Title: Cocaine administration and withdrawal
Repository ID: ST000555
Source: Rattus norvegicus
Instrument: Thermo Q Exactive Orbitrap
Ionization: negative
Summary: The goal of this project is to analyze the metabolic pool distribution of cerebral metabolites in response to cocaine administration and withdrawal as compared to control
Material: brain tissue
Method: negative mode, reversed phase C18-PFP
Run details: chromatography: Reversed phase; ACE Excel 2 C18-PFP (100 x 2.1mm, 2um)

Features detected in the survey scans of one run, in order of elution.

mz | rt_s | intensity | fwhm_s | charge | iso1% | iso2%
779.2 | 44 | 1.8e4 | 2 | - | - | -
528.1 | 44 | 1.3e4 | 2 | - | - | -
703.1 | 44 | 1.1e4 | 3 | - | - | -
645.3 | 44 | 9.2e3 | 1 | - | - | -
976.1 | 44 | 8.9e3 | 3 | - | - | -
261.1 | 44 | 7.7e3 | 3 | - | - | -
966.9 | 44 | 6.3e3 | 2 | - | - | -
832.1 | 44 | 6.2e3 | 4 | 1 | 35 | -
608.8 | 45 | 2.8e4 | 2 | - | - | -
870.3 | 45 | 2.1e4 | 2 | - | - | -
697.0 | 45 | 2.0e4 | 2 | 1 | 50 | -
991.9 | 45 | 1.3e4 | 3 | - | - | -
617.7 | 45 | 1.2e4 | 3 | - | - | -
320.1 | 45 | 9.0e3 | 2 | - | - | -
726.0 | 45 | 8.1e3 | 2 | - | - | -
800.3 | 45 | 7.4e3 | 2 | - | - | -
491.1 | 45 | 6.7e3 | 3 | - | - | -
547.2 | 45 | 6.3e3 | 3 | - | - | -
994.3 | 45 | 6.3e3 | 2 | - | - | -
618.1 | 45 | 2.9e4 | 2 | 1 | 32 | 7
992.3 | 45 | 2.8e4 | 2 | - | - | -
355.2 | 45 | 2.2e4 | 3 | 1 | 28 | -
665.0 | 45 | 1.7e4 | 2 | - | - | -
883.5 | 45 | 1.5e4 | 4 | - | - | -
339.1 | 45 | 1.3e4 | 2 | - | - | -
696.1 | 45 | 1.2e4 | 2 | - | - | -
655.1 | 45 | 1.1e4 | 2 | - | - | -
206.0 | 45 | 1.1e4 | 1 | - | - | -
829.1 | 45 | 8.8e3 | 4 | 1 | 63 | -
799.2 | 45 | 8.5e3 | 4 | - | - | -
277.2 | 45 | 7.9e3 | 3 | - | - | -
262.4 | 45 | 7.6e3 | 4 | - | - | -
291.1 | 45 | 7.5e3 | 2 | - | - | -
753.1 | 45 | 6.9e3 | 2 | - | - | -
457.1 | 45 | 5.9e3 | 4 | - | - | -
129.0 | 45 | 2.6e4 | 3 | - | - | -
423.2 | 45 | 1.5e4 | 3 | 1 | 31 | -
353.1 | 45 | 1.4e4 | 2 | - | - | -
562.1 | 45 | 1.1e4 | 3 | - | - | -
99.0 | 45 | 6.4e3 | 3 | - | - | -
